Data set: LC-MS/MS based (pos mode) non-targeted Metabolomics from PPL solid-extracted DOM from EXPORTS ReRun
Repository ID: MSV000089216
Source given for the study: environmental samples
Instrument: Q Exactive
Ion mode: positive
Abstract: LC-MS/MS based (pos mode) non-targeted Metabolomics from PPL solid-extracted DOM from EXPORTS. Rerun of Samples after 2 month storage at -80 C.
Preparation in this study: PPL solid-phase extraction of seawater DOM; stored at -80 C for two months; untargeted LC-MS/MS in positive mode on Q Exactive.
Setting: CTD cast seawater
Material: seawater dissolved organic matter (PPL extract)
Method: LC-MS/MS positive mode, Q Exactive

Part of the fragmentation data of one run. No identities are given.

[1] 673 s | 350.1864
74.0970	999
80.9481	96
96.0281	46
96.0786	156
132.0552	613
163.9380	43
216.7504	43
303.3278	83

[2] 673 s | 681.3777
57.0704	43
74.0970	999
96.0787	61
132.0552	532
134.0523	214
147.1851	42
183.1617	103
205.1438	54
207.1413	46
241.1216	55
243.1180	78
303.3248	55
352.1818	56
590.9235	40

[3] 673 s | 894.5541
74.0971	800
147.1853	135
183.1623	999
185.1592	347
217.9554	201
292.2251	45
303.3247	67
401.2928	132
403.2894	201
405.2907	44

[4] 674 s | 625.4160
74.0970	999
147.1859	93
183.1620	322
185.1595	374
303.3141	52
303.3490	52

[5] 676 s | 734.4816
74.0970	999
147.1856	131
183.1623	526
185.1592	446

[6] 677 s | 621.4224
74.0970	999
147.1855	94
183.1622	468
185.1589	106

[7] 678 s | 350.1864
73.0627	45
74.0970	999
80.9483	83
96.0785	183
118.9550	50
132.0551	673
197.8995	55
280.0669	47
303.3429	81

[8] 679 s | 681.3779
74.0970	999
75.1002	95
96.0785	68
132.0551	535
134.0522	200
183.1619	82
185.1594	55
205.1437	76
241.1190	57
243.1160	86
303.3317	75
352.1837	44
475.3434	43

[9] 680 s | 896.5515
74.0970	999
75.1004	45
147.1854	70
183.1621	443
185.1593	264
303.3337	69
403.2901	62

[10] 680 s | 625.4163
74.0970	999
147.1852	89
183.1621	267
185.1594	376
303.3159	76

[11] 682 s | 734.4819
74.0970	999
147.1852	105
183.1623	441
185.1593	429
294.2255	47

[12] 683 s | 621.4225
74.0970	999
147.1856	130
183.1622	547
185.1592	129

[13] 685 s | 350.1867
74.0971	999
80.9484	203
96.0785	171
132.0551	559
225.0797	72

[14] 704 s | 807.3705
57.0707	112
74.0970	999
220.7730	59
220.7952	151
236.7619	54
652.2624	62

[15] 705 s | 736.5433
57.0706	121
74.0971	999
439.2027	52
495.2632	74

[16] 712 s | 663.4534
55.0283	41
57.0706	272
222.0520	56
327.0777	415
383.1407	529
439.2030	675
495.2658	999
551.3287	404
607.3940	112

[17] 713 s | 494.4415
57.0706	112
74.0971	999
303.3425	61
358.1500	145

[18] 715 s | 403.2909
74.0970	999
80.9482	123
82.9458	48
90.9768	53
183.1624	79
218.1111	169
218.1372	61
303.3224	65

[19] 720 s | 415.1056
54.0437	58
80.9481	197
82.9452	112
86.0970	52
217.7466	414
270.9271	53
303.3320	102
357.1467	999

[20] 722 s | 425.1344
88.5999	43
218.3487	85
218.3750	175
303.3235	51
357.1467	999

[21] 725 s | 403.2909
74.0970	999
80.9481	162
82.9452	80
183.1615	104
185.1581	55
259.9584	52
303.3332	89
384.4219	54

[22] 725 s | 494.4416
57.0707	72
74.0970	999
78.0985	51
172.9135	55
303.3339	71
358.1498	233
379.9518	63

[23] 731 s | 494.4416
57.0706	113
74.0970	999
257.9112	64
358.1498	356

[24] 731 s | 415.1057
80.9484	296
82.9452	69
90.9770	51
102.9658	45
202.0145	48
284.2911	47
357.1466	999
398.1718	59

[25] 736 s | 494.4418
74.0971	999
249.0188	52
303.3121	69
303.3474	76
358.1508	332

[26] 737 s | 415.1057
67.0763	42
80.9485	215
82.9456	75
127.0651	41
161.9706	46
253.8097	46
303.3244	110
357.1469	999

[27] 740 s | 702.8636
89.0602	121
90.9771	565
129.9876	90
158.9640	539
226.9517	999
303.3145	109
303.3459	62
305.3088	61
330.0403	54
339.4140	53
387.2176	62
406.4550	55

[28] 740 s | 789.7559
74.0970	46
109.1015	66
154.1226	999
171.1492	904
418.3681	49
435.3945	124

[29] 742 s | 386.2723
57.0707	112
74.0970	999
217.7558	270
303.3203	54

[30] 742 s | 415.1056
76.0505	41
80.9483	218
82.9453	49
218.2450	85
218.2711	165
357.1472	999

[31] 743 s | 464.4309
57.0706	116
74.0970	999
89.8801	44
97.9136	54
117.0100	45
136.0548	49
226.1770	55
303.3269	111
340.2032	56
357.1463	217

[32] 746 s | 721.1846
74.0970	165
80.9483	70
216.9355	501
303.3282	118
571.4351	63
651.0475	59
721.1845	999

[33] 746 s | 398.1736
60.9176	67
74.0969	107
88.9804	61
239.8899	68
303.3279	123
356.0099	64
357.1475	999

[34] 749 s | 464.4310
52.0607	64
57.0706	153
74.0971	999
89.9224	68
303.3471	79
357.1475	377

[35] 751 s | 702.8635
60.9194	51
74.0972	59
90.9771	686
129.9880	77
158.9640	657
220.7849	164
226.9514	999
362.9244	76

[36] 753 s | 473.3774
57.0705	94
74.0971	999
80.9480	150
216.9617	557
220.8669	52
268.2986	57
295.0576	52
303.3113	67
303.3445	93
351.2128	51
357.1470	227
417.2304	56

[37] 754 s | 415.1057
80.9484	249
82.9456	63
90.9773	54
95.8675	42
150.9717	43
217.8114	78
217.8371	207
303.3414	56
357.1468	999

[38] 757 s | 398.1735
217.0322	504
236.2881	59
303.3263	143
357.1469	999

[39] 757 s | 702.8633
74.0971	46
89.9075	41
90.9772	596
158.9642	538
201.8083	41
217.0221	413
226.9514	999
303.3130	53
303.3450	49
362.9237	47
393.3336	44

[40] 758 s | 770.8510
90.9770	487
101.0013	63
158.9639	581
176.9725	54
226.9513	999
302.9045	52
362.9258	70
371.2724	65
539.3081	57

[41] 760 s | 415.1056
53.9373	50
80.9485	275
82.9451	96
91.0575	140
303.3384	71
344.9744	107
357.1469	999
398.1719	68

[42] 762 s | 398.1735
74.0969	61
140.8294	48
217.0147	125
217.0402	487
255.7319	59
303.3115	98
303.3457	87
357.1027	84
357.1469	999

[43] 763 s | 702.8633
90.9771	778
158.9639	640
226.9513	999
303.3365	89
357.7180	45
362.9272	56
371.1582	42
525.5576	48

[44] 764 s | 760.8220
74.0969	124
80.9483	203
90.9769	465
142.1590	999
158.9637	227
216.9231	439
226.7720	61
226.9519	504
352.8955	64
570.5498	65
674.8422	59

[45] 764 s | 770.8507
90.9771	779
91.9086	63
100.8959	57
129.9877	82
158.9639	582
217.0087	242
217.0353	282
226.9512	999
303.3361	125
371.1671	67
635.0734	71

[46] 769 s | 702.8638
90.9771	626
129.9872	49
158.9640	548
226.9514	999
303.3306	72
362.9253	61
371.1652	49

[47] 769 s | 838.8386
74.0972	107
79.0337	56
90.9771	492
158.9642	589
226.9517	999
271.2725	66
362.9258	104
543.5040	63
613.1019	70

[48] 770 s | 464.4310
57.0705	104
74.0970	999
87.0256	51
168.8671	61
200.9796	64
303.8409	63
328.7504	56
357.1457	283

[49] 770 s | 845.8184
74.0969	131
210.1852	999
227.2117	246
303.3364	60
474.4306	66
491.4603	99

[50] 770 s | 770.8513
61.9502	44
61.9751	43
90.9771	591
129.9869	45
136.0989	44
158.9639	514
226.9514	999
294.9374	53
362.9259	125
422.9890	48
465.0435	56

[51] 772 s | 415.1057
80.9482	201
114.8672	45
132.8398	42
303.3192	75
303.3531	59
357.1468	999

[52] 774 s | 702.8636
90.9772	775
129.9880	54
158.9640	675
226.9513	999
303.3227	71
362.9273	65
371.1640	52

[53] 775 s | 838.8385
74.0971	68
90.9771	449
129.9889	56
158.9644	415
226.9516	999
253.9704	53
303.3156	73
303.3517	55
362.9247	172
406.9808	55
444.3880	53
482.1494	51
837.3039	52

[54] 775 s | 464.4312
74.0971	999
90.9771	84
167.8850	51
303.3404	103
316.2378	50
329.9578	55
357.1461	307

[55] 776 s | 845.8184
74.0971	97
210.1853	999
216.9673	147
227.2118	258
474.4319	68
491.4572	115

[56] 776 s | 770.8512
90.9771	606
136.9317	52
141.1816	43
158.9641	608
226.9514	999
305.8852	44
362.9261	116
710.8143	51

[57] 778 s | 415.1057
80.9484	380
82.9455	117
219.9455	264
253.7368	52
307.7314	54
343.1564	53
357.1029	88
357.1470	999

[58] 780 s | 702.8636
90.9772	713
158.9642	638
226.9514	999
362.9268	45
371.1604	48

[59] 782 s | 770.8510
90.9771	615
158.9640	645
226.9278	69
226.9517	999
303.3305	110
362.9258	78
371.1631	73
430.2608	46

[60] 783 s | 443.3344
74.0968	48
184.0818	40
208.8920	37
217.1708	172
217.1978	201
303.3133	52
303.3441	53
443.3351	999
